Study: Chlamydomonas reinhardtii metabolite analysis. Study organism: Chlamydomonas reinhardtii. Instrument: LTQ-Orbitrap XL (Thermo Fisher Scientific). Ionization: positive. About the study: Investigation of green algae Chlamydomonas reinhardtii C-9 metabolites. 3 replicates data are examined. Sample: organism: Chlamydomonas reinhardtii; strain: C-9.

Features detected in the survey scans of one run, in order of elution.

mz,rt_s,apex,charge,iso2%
306.957,1868,4.6e4,-,-
577.596,1868,3.5e4,-,-
319.190,1871,5.3e4,-,-
739.071,1871,3.4e4,-,-
151.950,1874,1.3e5,-,-
263.933,1874,6.9e4,-,-
304.960,1874,5.8e4,-,-
551.853,1874,4.6e4,-,-
194.975,1877,1.4e5,-,-
844.904,1877,1.3e5,2,-
153.948,1877,7.7e4,-,-
755.743,1877,7.5e4,2,-
563.841,1877,4.2e4,2,-
265.930,1877,4.2e4,-,-
899.487,1877,4.0e4,-,-
248.157,1879,1.2e5,-,-
161.980,1879,4.6e4,-,-
347.816,1879,3.9e4,-,-
416.695,1879,3.6e4,-,-
555.589,1879,3.2e4,-,-
177.996,1885,6.8e4,-,-
210.072,1885,3.8e4,-,-
291.976,1885,3.4e4,-,-
891.077,1888,4.7e4,-,-
857.282,1891,6.3e4,2,-
409.837,1891,3.3e4,-,-
810.378,1899,3.8e4,-,-
847.236,1905,4.0e4,2,-
1656.573,1908,3.7e4,-,-
1661.529,1908,3.6e4,1,-
1639.547,1911,2.0e5,1,29
307.585,1911,3.3e4,-,-
164.092,1913,7.2e4,-,-
378.042,1913,5.4e4,-,-
824.447,1913,4.1e4,1,-
810.888,1913,3.7e4,-,-
618.586,1920,7.6e4,2,-
559.587,1923,4.7e4,-,-
824.781,1926,5.2e4,-,-
587.303,1926,4.2e4,-,-
535.270,1926,3.8e4,3,-
618.837,1929,9.3e4,2,-
285.917,1929,9.1e4,-,-
838.925,1929,4.0e4,-,-
810.878,1929,3.2e4,-,-
277.836,1936,1.4e5,3,-
1148.761,1936,4.3e4,-,-
200.996,1939,7.9e4,-,-
416.250,1939,7.3e4,2,-
217.998,1939,5.6e4,-,-
825.115,1945,3.3e4,-,-
559.253,1952,7.9e4,-,-
1026.313,1952,7.7e4,1,-
529.124,1952,7.7e4,-,-
373.871,1952,3.3e4,-,-
1801.599,1958,1.5e5,1,43
1823.581,1958,7.5e4,1,-
928.263,1958,6.6e4,2,-
718.122,1958,3.9e4,-,-
920.276,1958,3.9e4,2,-
569.611,1958,3.6e4,-,-
912.287,1958,3.4e4,2,-
814.988,1958,3.2e4,-,-
1818.625,1958,3.2e4,-,-
419.692,1962,6.4e4,-,-
964.713,1965,6.2e4,-,-
154.990,1965,3.8e4,-,-
544.292,1965,3.2e4,-,-
164.092,1968,7.4e4,-,-
574.699,1968,4.0e4,-,-
771.771,1968,3.9e4,-,-
272.191,1968,3.2e4,-,-
432.026,1968,3.2e4,-,-
411.954,1968,3.2e4,-,-
551.853,1971,5.0e4,2,-
578.813,1971,4.9e4,-,-
544.042,1971,3.8e4,-,-
1841.617,1971,3.4e4,-,-
419.191,1974,1.5e5,-,-
418.942,1974,9.1e4,-,-
1841.332,1974,4.5e4,-,-
348.070,1974,3.5e4,-,-
422.003,1974,3.1e4,-,-
419.441,1978,1.2e5,-,-
541.949,1978,4.0e4,-,-
392.287,1978,3.2e4,-,-
577.814,1981,5.4e4,-,-
239.648,1981,3.8e4,-,-
209.946,1984,8.7e4,-,-
158.964,1984,7.3e4,-,-
378.046,1984,3.3e4,-,-
1146.754,1987,1.8e5,1,-
200.996,1987,1.2e5,-,-
832.396,1987,1.1e5,2,-
822.909,1987,7.5e4,-,-
199.999,1987,4.9e4,-,-
195.123,1987,4.6e4,-,-
240.180,1987,4.6e4,-,-
501.782,1987,4.4e4,2,-
208.949,1987,4.0e4,-,-
266.232,1987,3.8e4,-,-
964.462,1987,3.5e4,2,-
199.180,1990,1.1e5,-,-
558.253,1990,1.1e5,-,-
334.857,1990,9.4e4,3,-
1757.741,1990,3.5e4,-,-
286.839,1993,5.3e4,3,-
1114.551,1993,4.7e4,-,-
226.951,1993,4.1e4,-,-
837.374,1993,3.6e4,2,-
235.171,1993,3.5e4,-,-
173.078,1996,8.3e4,-,-
810.380,1996,4.6e4,-,-
172.152,1999,7.5e4,-,-
399.001,1999,5.3e4,-,-
1081.220,1999,5.0e4,-,-
1080.218,1999,4.6e4,-,-
555.267,1999,3.3e4,-,-
1963.651,2003,1.0e5,1,46
227.580,2003,4.7e4,-,-
731.388,2003,4.5e4,-,-
1009.289,2003,4.5e4,2,-
1115.053,2003,3.9e4,2,-
731.187,2003,3.8e4,-,-
543.791,2003,3.7e4,-,-
1985.633,2003,3.3e4,1,-
180.129,2006,5.9e4,-,-
222.656,2009,1.9e5,2,-
1001.303,2009,1.2e5,2,-
1766.609,2009,6.0e4,1,-
207.111,2009,3.7e4,-,-
224.186,2009,3.1e4,-,-
221.749,2015,1.0e5,-,-
602.525,2015,5.0e4,-,-
1362.264,2015,4.8e4,-,-
820.152,2015,3.5e4,-,-
187.126,2018,2.0e5,-,-
164.092,2018,5.5e4,-,-
177.958,2018,5.4e4,-,-
332.120,2018,4.2e4,-,-
198.479,2018,3.8e4,-,-
213.018,2021,2.0e5,-,-
415.950,2021,1.4e5,-,-
288.919,2021,1.0e5,-,-
167.015,2021,6.2e4,-,-
214.917,2021,6.2e4,-,-
154.486,2021,4.3e4,-,-
316.914,2021,4.3e4,-,-
429.686,2021,3.8e4,-,-
177.965,2021,3.4e4,-,-
155.505,2025,1.1e5,-,-
171.006,2025,8.7e4,-,-
256.146,2025,6.9e4,-,-
233.966,2025,4.5e4,-,-
554.591,2025,3.9e4,3,-
223.963,2028,4.6e4,-,-
327.179,2028,3.4e4,-,-
1443.112,2028,3.2e4,-,-
152.947,2031,2.0e5,-,-
829.388,2031,1.6e5,2,-
271.916,2031,9.4e4,-,-
282.905,2031,8.5e4,-,-
273.955,2031,4.9e4,-,-
572.579,2031,4.8e4,-,-
296.970,2031,4.3e4,-,-
359.903,2031,3.9e4,-,-
852.391,2031,3.6e4,2,-
235.176,2034,6.1e4,-,-
581.245,2034,4.8e4,3,-
1082.330,2040,1.2e5,2,-
220.934,2040,1.0e5,-,-
194.117,2040,3.5e4,-,-
1114.551,2040,3.3e4,-,-
235.175,2046,6.9e4,-,-
211.130,2046,3.4e4,-,-
416.201,2052,3.4e4,-,-
179.064,2058,2.0e5,-,-
838.925,2058,3.2e4,-,-
555.267,2065,3.6e4,-,-
201.008,2068,7.4e4,-,-
163.133,2068,6.9e4,-,-
164.092,2068,5.2e4,-,-
306.747,2068,4.8e4,-,-
175.090,2071,1.7e5,-,-
178.035,2071,8.5e4,-,-
282.221,2071,4.9e4,-,-
215.648,2075,1.0e5,-,-
419.441,2075,9.7e4,-,-
294.264,2075,8.4e4,-,-
810.440,2075,7.3e4,-,-
378.043,2075,5.5e4,-,-
581.051,2075,4.4e4,-,-
373.200,2075,4.0e4,-,-
688.077,2078,9.7e4,2,-
1163.355,2078,6.4e4,2,-
252.217,2078,5.6e4,-,-
204.967,2081,2.1e5,-,-
152.947,2081,1.4e5,-,-
282.021,2081,1.3e5,-,-
200.996,2081,1.1e5,-,-
